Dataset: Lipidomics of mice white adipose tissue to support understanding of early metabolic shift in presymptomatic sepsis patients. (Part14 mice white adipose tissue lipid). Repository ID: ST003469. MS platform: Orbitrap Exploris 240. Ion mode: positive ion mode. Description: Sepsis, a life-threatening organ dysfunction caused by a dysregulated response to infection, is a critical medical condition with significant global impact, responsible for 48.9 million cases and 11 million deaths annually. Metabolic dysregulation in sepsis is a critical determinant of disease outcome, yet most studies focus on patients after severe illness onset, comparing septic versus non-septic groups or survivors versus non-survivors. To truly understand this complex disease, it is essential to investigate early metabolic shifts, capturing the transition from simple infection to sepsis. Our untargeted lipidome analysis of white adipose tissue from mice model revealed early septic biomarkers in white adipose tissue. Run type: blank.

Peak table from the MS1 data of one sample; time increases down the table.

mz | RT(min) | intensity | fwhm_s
221.170 | 0.54 | 1.1e6 | 2
441.332 | 0.54 | 4.6e5 | 3
265.196 | 0.54 | 2.7e5 | 3
768.537 | 0.55 | 1.5e6 | 2
521.335 | 0.55 | 1.1e6 | 3
302.196 | 0.55 | 1.0e6 | 4
239.248 | 0.55 | 9.6e5 | 3
256.850 | 0.55 | 9.6e5 | 3
219.712 | 0.55 | 7.6e5 | 3
362.759 | 0.55 | 4.1e5 | 3
229.227 | 0.55 | 4.0e5 | 3
367.332 | 0.55 | 3.0e5 | 3
565.316 | 0.55 | 2.7e5 | 4
237.233 | 0.55 | 2.4e5 | 4
740.465 | 0.55 | 2.2e5 | 4
445.288 | 0.55 | 1.8e5 | 4
401.262 | 0.55 | 1.6e5 | 4
520.333 | 0.56 | 1.2e6 | 4
564.359 | 0.56 | 1.0e6 | 3
608.386 | 0.56 | 7.3e5 | 3
652.412 | 0.56 | 6.6e5 | 3
225.232 | 0.56 | 3.8e5 | 3
696.437 | 0.56 | 3.5e5 | 3
585.374 | 0.56 | 3.2e5 | 2
293.191 | 0.56 | 1.8e5 | 2
391.780 | 0.56 | 1.6e5 | 3
423.275 | 0.56 | 1.4e5 | 3
227.248 | 0.56 | 1.4e5 | 3
203.178 | 0.56 | 1.4e5 | 2
250.191 | 0.56 | 1.3e5 | 3
388.254 | 0.57 | 1.6e6 | 3
327.201 | 0.57 | 1.5e6 | 3
432.280 | 0.57 | 1.5e6 | 3
300.216 | 0.57 | 1.5e6 | 3
476.307 | 0.57 | 1.4e6 | 4
261.131 | 0.57 | 1.2e6 | 3
467.348 | 0.57 | 8.4e5 | 3
305.157 | 0.57 | 7.2e5 | 2
371.228 | 0.57 | 3.7e5 | 5
284.207 | 0.57 | 3.6e5 | 3
328.233 | 0.57 | 3.5e5 | 3
360.238 | 0.57 | 2.9e5 | 3
246.187 | 0.57 | 2.2e5 | 3
356.264 | 0.57 | 2.1e5 | 2
288.922 | 0.57 | 2.0e5 | 4
241.264 | 0.57 | 2.0e5 | 3
277.105 | 0.57 | 1.9e5 | 3
255.207 | 0.57 | 1.9e5 | 4
1051.716 | 0.57 | 1.9e5 | 5
225.196 | 0.57 | 1.8e5 | 3
298.222 | 0.57 | 1.6e5 | 3
412.210 | 0.57 | 1.5e5 | 3
372.259 | 0.57 | 1.5e5 | 3
234.178 | 0.57 | 1.4e5 | 3
321.131 | 0.57 | 1.3e5 | 6
342.248 | 0.57 | 1.3e5 | 4
526.361 | 0.59 | 1.7e6 | 4
272.186 | 0.59 | 8.3e5 | 3
351.243 | 0.59 | 6.4e5 | 3
253.227 | 0.59 | 6.1e5 | 3
555.364 | 0.59 | 4.2e5 | 3
278.186 | 0.59 | 4.0e5 | 3
244.191 | 0.59 | 3.9e5 | 7
434.780 | 0.59 | 2.1e5 | 3
269.222 | 0.59 | 1.8e5 | 3
402.269 | 0.59 | 1.7e5 | 3
372.221 | 0.59 | 1.7e5 | 2
300.278 | 0.60 | 9.8e5 | 3
513.353 | 0.60 | 7.8e5 | 2
419.775 | 0.60 | 3.9e5 | 3
212.118 | 0.60 | 3.3e5 | 3
257.180 | 0.60 | 2.9e5 | 2
567.364 | 0.60 | 2.4e5 | 2
460.254 | 0.60 | 2.3e5 | 3
416.228 | 0.60 | 2.1e5 | 3
433.790 | 0.60 | 2.1e5 | 2
267.180 | 0.60 | 1.6e5 | 4
750.525 | 0.60 | 1.6e5 | 2
613.406 | 0.60 | 1.6e5 | 3
330.227 | 0.60 | 1.5e5 | 3
347.204 | 0.61 | 1.5e6 | 3
325.222 | 0.61 | 1.3e6 | 3
375.767 | 0.61 | 6.6e5 | 3
405.246 | 0.61 | 4.2e5 | 3
367.238 | 0.61 | 3.5e5 | 3
414.249 | 0.62 | 7.6e5 | 3
383.264 | 0.62 | 6.2e5 | 4
240.181 | 0.62 | 3.6e5 | 3
358.259 | 0.62 | 3.6e5 | 5
215.125 | 0.62 | 3.4e5 | 3
398.769 | 0.62 | 3.0e5 | 2
223.154 | 0.62 | 2.6e5 | 3
796.531 | 0.62 | 2.1e5 | 2
655.399 | 0.62 | 1.7e5 | 4
699.406 | 0.62 | 1.5e5 | 3
389.253 | 0.63 | 7.6e5 | 4
239.089 | 0.63 | 3.6e5 | 5
273.167 | 0.63 | 3.2e5 | 5
1165.747 | 0.63 | 3.1e5 | 3
445.970 | 0.63 | 3.0e5 | 7
217.107 | 0.64 | 1.4e6 | 5
251.186 | 0.64 | 4.9e5 | 5
365.291 | 0.64 | 3.9e5 | 5
292.202 | 0.64 | 3.2e5 | 5
222.146 | 0.64 | 3.0e5 | 5
697.428 | 0.64 | 2.4e5 | 3
200.165 | 0.64 | 1.8e5 | 5
208.170 | 0.64 | 1.7e5 | 5
382.316 | 0.64 | 1.4e5 | 7
292.264 | 0.65 | 1.9e6 | 5
384.296 | 0.65 | 1.4e6 | 5
226.180 | 0.65 | 1.3e6 | 5
309.227 | 0.65 | 1.1e6 | 5
581.380 | 0.65 | 1.9e5 | 3
207.159 | 0.65 | 1.9e5 | 4
264.232 | 0.65 | 1.4e5 | 5
442.337 | 0.66 | 9.0e5 | 5
357.215 | 0.66 | 4.7e5 | 5
667.950 | 0.66 | 3.5e5 | 7
358.222 | 0.66 | 2.8e5 | 5
298.216 | 0.66 | 2.7e5 | 5
425.311 | 0.66 | 2.1e5 | 5
304.264 | 0.66 | 2.1e5 | 5
214.180 | 0.66 | 1.8e5 | 5
724.966 | 0.67 | 4.7e5 | 5
445.636 | 0.67 | 4.1e5 | 7
483.647 | 0.67 | 4.0e5 | 10
348.201 | 0.67 | 2.7e5 | 5
438.416 | 0.67 | 2.0e5 | 7
344.207 | 0.67 | 1.8e5 | 5
299.281 | 0.67 | 1.4e5 | 7
219.712 | 0.68 | 7.2e5 | 11
498.804 | 0.68 | 5.9e5 | 9
997.605 | 0.68 | 2.2e5 | 3
250.178 | 0.69 | 9.9e5 | 7
266.152 | 0.69 | 1.7e5 | 5
399.252 | 0.70 | 4.0e5 | 5
299.062 | 0.72 | 1.0e6 | 5
326.163 | 0.72 | 2.3e5 | 5
219.138 | 0.72 | 1.9e5 | 5
463.365 | 0.73 | 9.3e5 | 4
421.317 | 0.73 | 7.9e5 | 4
477.380 | 0.74 | 1.7e6 | 3
446.254 | 0.74 | 1.1e6 | 4
486.266 | 0.74 | 6.0e5 | 4
282.905 | 0.74 | 4.2e5 | 28
235.133 | 0.74 | 4.1e5 | 5
776.233 | 0.74 | 3.7e5 | 5
587.366 | 0.74 | 2.5e5 | 8
516.332 | 0.75 | 1.8e6 | 3
514.297 | 0.75 | 1.6e6 | 5
325.027 | 0.75 | 1.5e6 | 4
473.264 | 0.75 | 1.4e6 | 3
203.086 | 0.75 | 1.4e6 | 4
735.357 | 0.75 | 7.0e5 | 3
483.249 | 0.75 | 6.6e5 | 3
680.292 | 0.75 | 6.4e5 | 2
227.450 | 0.75 | 4.4e5 | 3
640.393 | 0.75 | 3.9e5 | 3
996.602 | 0.75 | 3.6e5 | 10
441.208 | 0.75 | 3.6e5 | 4
500.301 | 0.75 | 3.4e5 | 5
212.143 | 0.75 | 2.9e5 | 5
217.123 | 0.75 | 2.8e5 | 5
438.378 | 0.75 | 2.8e5 | 6
555.176 | 0.75 | 2.6e5 | 5
778.230 | 0.75 | 2.6e5 | 5
513.300 | 0.76 | 4.4e5 | 5
708.324 | 0.76 | 4.0e5 | 3
500.280 | 0.76 | 2.5e5 | 4
225.043 | 0.77 | 6.0e5 | 5
224.063 | 0.77 | 3.5e5 | 4
499.305 | 0.77 | 3.1e5 | 4
360.363 | 0.78 | 3.1e5 | 38
725.970 | 0.78 | 1.6e5 | 3
240.096 | 0.78 | 1.6e5 | 37
274.274 | 0.79 | 3.5e5 | 4
228.269 | 0.79 | 2.6e5 | 3
483.981 | 0.79 | 2.3e5 | 3
272.258 | 0.79 | 1.3e5 | 3
343.133 | 0.80 | 2.1e5 | 3
219.187 | 0.81 | 3.8e5 | 3
436.149 | 0.81 | 3.3e5 | 5
413.073 | 0.81 | 3.0e5 | 5
429.047 | 0.81 | 1.5e5 | 4
355.070 | 0.82 | 1.8e6 | 5
390.219 | 0.82 | 1.2e6 | 3
288.290 | 0.82 | 6.6e5 | 6
214.253 | 0.82 | 3.4e5 | 3
373.081 | 0.82 | 2.9e5 | 6
317.130 | 0.82 | 1.8e5 | 3
565.354 | 0.82 | 1.6e5 | 5
301.285 | 0.82 | 1.5e5 | 3
543.340 | 0.84 | 1.6e5 | 8
253.180 | 0.85 | 1.9e5 | 4
288.253 | 0.85 | 1.7e5 | 3
521.327 | 0.85 | 1.5e5 | 5
203.143 | 0.85 | 1.4e5 | 3
329.154 | 0.86 | 2.5e5 | 3
209.096 | 0.86 | 2.3e5 | 3
936.568 | 0.86 | 1.4e5 | 7
304.300 | 0.87 | 3.5e5 | 5
892.542 | 0.87 | 1.9e5 | 5
470.290 | 0.88 | 9.5e5 | 3
337.075 | 0.88 | 5.2e5 | 4
225.060 | 0.88 | 5.1e5 | 4
298.082 | 0.88 | 3.8e5 | 4
567.364 | 0.88 | 2.9e5 | 4
300.061 | 0.88 | 2.5e5 | 5
414.228 | 0.88 | 2.5e5 | 3
299.078 | 0.88 | 2.4e5 | 3
399.045 | 0.88 | 2.3e5 | 3
353.049 | 0.88 | 2.0e5 | 4
578.040 | 0.88 | 1.9e5 | 10
866.557 | 0.88 | 1.4e5 | 9
297.082 | 0.89 | 1.7e6 | 4
299.062 | 0.89 | 1.3e6 | 5
225.043 | 0.89 | 8.7e5 | 4
224.062 | 0.89 | 6.6e5 | 4
506.267 | 0.89 | 5.0e5 | 3
433.178 | 0.89 | 3.4e5 | 3
251.128 | 0.89 | 2.9e5 | 3
430.259 | 0.89 | 2.7e5 | 3
458.290 | 0.89 | 2.6e5 | 3
227.022 | 0.89 | 2.5e5 | 4
315.093 | 0.89 | 2.1e5 | 3
804.490 | 0.89 | 2.0e5 | 9
848.516 | 0.89 | 1.9e5 | 7
301.058 | 0.89 | 1.8e5 | 5
248.059 | 0.89 | 1.5e5 | 4
478.236 | 0.89 | 1.4e5 | 2
530.348 | 0.89 | 1.3e5 | 4
760.464 | 0.90 | 1.8e5 | 11
478.322 | 0.91 | 1.5e5 | 4
716.437 | 0.91 | 1.4e5 | 16
381.254 | 0.92 | 1.9e5 | 4
447.100 | 0.95 | 2.1e5 | 7
556.442 | 0.95 | 1.5e5 | 16
302.305 | 0.98 | 3.8e5 | 4
660.489 | 0.98 | 1.5e5 | 5
616.463 | 0.99 | 2.3e5 | 5
429.089 | 0.99 | 2.2e5 | 9
572.437 | 1.00 | 3.6e5 | 4
577.241 | 1.01 | 1.8e5 | 5
528.411 | 1.02 | 4.8e5 | 5
850.543 | 1.02 | 2.6e5 | 7
355.203 | 1.03 | 2.4e5 | 3
301.141 | 1.03 | 1.7e5 | 3
484.384 | 1.04 | 6.5e5 | 4
395.277 | 1.04 | 2.2e5 | 2
355.284 | 1.06 | 9.6e5 | 4
357.050 | 1.06 | 2.4e5 | 5
446.384 | 1.06 | 1.9e5 | 11
781.982 | 1.06 | 1.7e5 | 8
228.269 | 1.06 | 1.5e5 | 4
440.358 | 1.07 | 9.6e5 | 4
341.109 | 1.07 | 7.2e5 | 5
670.242 | 1.07 | 2.0e5 | 37
629.196 | 1.07 | 2.0e5 | 38
397.098 | 1.07 | 1.9e5 | 4
758.222 | 1.07 | 1.9e5 | 7
249.058 | 1.07 | 1.7e5 | 4
209.011 | 1.07 | 1.4e5 | 5
672.767 | 1.07 | 1.4e5 | 8
248.059 | 1.08 | 1.6e6 | 3
282.050 | 1.08 | 1.4e6 | 3
207.032 | 1.08 | 1.3e6 | 3
283.047 | 1.08 | 1.2e6 | 3
406.138 | 1.08 | 1.0e6 | 3
226.042 | 1.08 | 9.7e5 | 4
396.332 | 1.08 | 9.1e5 | 4
322.077 | 1.08 | 6.4e5 | 3
250.038 | 1.08 | 6.2e5 | 3
227.040 | 1.08 | 6.1e5 | 4
420.154 | 1.08 | 5.6e5 | 5
283.031 | 1.08 | 5.2e5 | 4
549.045 | 1.08 | 5.0e5 | 3
393.106 | 1.08 | 4.7e5 | 3
379.305 | 1.08 | 3.8e5 | 3
478.177 | 1.08 | 3.7e5 | 3
229.001 | 1.08 | 3.2e5 | 4
301.076 | 1.08 | 3.2e5 | 3
476.337 | 1.08 | 3.1e5 | 3
473.064 | 1.08 | 3.1e5 | 3
300.145 | 1.08 | 2.9e5 | 38
267.036 | 1.08 | 2.7e5 | 3
482.405 | 1.08 | 2.6e5 | 37
421.154 | 1.08 | 2.6e5 | 3
209.102 | 1.08 | 2.4e5 | 3
455.101 | 1.08 | 2.0e5 | 3
303.055 | 1.08 | 2.0e5 | 3
630.194 | 1.08 | 1.8e5 | 36
228.021 | 1.08 | 1.8e5 | 4
228.196 | 1.08 | 1.7e5 | 3
227.448 | 1.08 | 1.7e5 | 4
514.395 | 1.08 | 1.6e5 | 5
438.165 | 1.08 | 1.5e5 | 3
250.056 | 1.08 | 1.5e5 | 3
504.576 | 1.08 | 1.4e5 | 5
996.604 | 1.08 | 1.3e5 | 5
448.185 | 1.09 | 6.2e5 | 5
375.096 | 1.09 | 3.0e5 | 3
565.019 | 1.09 | 1.9e5 | 4
952.580 | 1.09 | 1.7e5 | 4
239.149 | 1.09 | 1.6e5 | 37
359.029 | 1.09 | 1.3e5 | 8
521.992 | 1.09 | 1.3e5 | 6
202.078 | 1.10 | 1.4e6 | 5
233.190 | 1.10 | 4.9e5 | 3
352.306 | 1.10 | 3.9e5 | 5
203.086 | 1.10 | 3.2e5 | 3
408.368 | 1.10 | 2.1e5 | 5
403.248 | 1.10 | 1.7e5 | 4
335.279 | 1.11 | 9.4e5 | 4
316.321 | 1.11 | 2.5e5 | 8
222.112 | 1.11 | 2.1e5 | 37
332.331 | 1.11 | 1.7e5 | 4
400.306 | 1.11 | 1.4e5 | 3
353.188 | 1.11 | 1.4e5 | 3
251.143 | 1.12 | 3.1e5 | 3
291.253 | 1.13 | 6.0e5 | 3
384.347 | 1.13 | 1.6e5 | 3
482.324 | 1.15 | 1.8e5 | 4
395.277 | 1.16 | 3.1e5 | 6
373.295 | 1.16 | 2.4e5 | 6
471.060 | 1.16 | 1.5e5 | 3
418.353 | 1.18 | 3.2e5 | 6
390.322 | 1.18 | 1.8e5 | 5
590.427 | 1.18 | 1.6e5 | 4
546.400 | 1.20 | 2.4e5 | 4
539.127 | 1.20 | 1.4e5 | 4
502.374 | 1.22 | 4.0e5 | 5
521.118 | 1.23 | 3.4e5 | 5
458.348 | 1.24 | 8.2e5 | 4
584.187 | 1.24 | 1.7e5 | 11
556.153 | 1.25 | 1.4e5 | 4
414.321 | 1.28 | 1.3e6 | 4
397.295 | 1.28 | 5.4e5 | 4
470.385 | 1.28 | 4.7e5 | 4
442.353 | 1.28 | 2.5e5 | 3
284.331 | 1.29 | 6.1e5 | 4
688.521 | 1.30 | 1.7e5 | 4
370.295 | 1.31 | 1.8e6 | 4
426.358 | 1.31 | 7.0e5 | 4
227.128 | 1.31 | 6.4e5 | 4
398.326 | 1.31 | 3.7e5 | 4
353.269 | 1.31 | 2.8e5 | 4
375.251 | 1.31 | 1.4e5 | 5
644.495 | 1.32 | 2.6e5 | 5
298.347 | 1.32 | 1.6e5 | 4
331.224 | 1.33 | 1.7e5 | 4
326.269 | 1.33 | 1.6e5 | 4
482.137 | 1.34 | 3.0e5 | 4
447.099 | 1.34 | 2.9e5 | 3
600.468 | 1.35 | 2.6e5 | 5
286.311 | 1.38 | 2.0e5 | 3
431.068 | 1.39 | 1.5e6 | 3
494.136 | 1.39 | 6.5e5 | 2
471.060 | 1.39 | 6.4e5 | 2
270.315 | 1.40 | 1.2e6 | 5
466.105 | 1.40 | 5.8e5 | 3
552.196 | 1.41 | 6.6e5 | 5
512.415 | 1.41 | 5.8e5 | 6
528.393 | 1.42 | 1.7e6 | 5
229.001 | 1.42 | 1.5e6 | 3
241.074 | 1.42 | 1.2e6 | 4
462.146 | 1.42 | 1.2e6 | 4
285.010 | 1.42 | 9.0e5 | 3
227.451 | 1.42 | 6.8e5 | 4
359.028 | 1.42 | 5.5e5 | 4
484.153 | 1.43 | 1.9e6 | 4
375.095 | 1.43 | 1.8e6 | 4
226.042 | 1.43 | 1.7e6 | 4
283.030 | 1.43 | 1.6e6 | 3
322.077 | 1.43 | 1.5e6 | 3
341.109 | 1.43 | 1.5e6 | 4
227.040 | 1.43 | 1.4e6 | 3
250.038 | 1.43 | 1.0e6 | 4
623.064 | 1.43 | 7.7e5 | 4
639.037 | 1.43 | 5.0e5 | 5
468.389 | 1.43 | 4.1e5 | 9
531.274 | 1.44 | 1.7e6 | 5
548.301 | 1.44 | 7.6e5 | 5
516.042 | 1.44 | 5.2e5 | 5
496.171 | 1.45 | 7.1e5 | 5
636.424 | 1.45 | 6.9e5 | 5
487.352 | 1.47 | 1.3e6 | 4
424.363 | 1.47 | 7.0e5 | 3
300.145 | 1.47 | 3.3e5 | 31
214.918 | 1.47 | 2.6e5 | 31
489.128 | 1.47 | 2.1e5 | 2
846.452 | 1.50 | 2.1e5 | 3
670.242 | 1.50 | 2.0e5 | 29
804.490 | 1.50 | 1.5e5 | 29
520.333 | 1.50 | 1.3e5 | 29
686.574 | 1.51 | 6.0e5 | 3
387.205 | 1.51 | 4.8e5 | 3
363.311 | 1.51 | 4.0e5 | 4
380.337 | 1.51 | 3.2e5 | 4
352.321 | 1.51 | 2.9e5 | 4
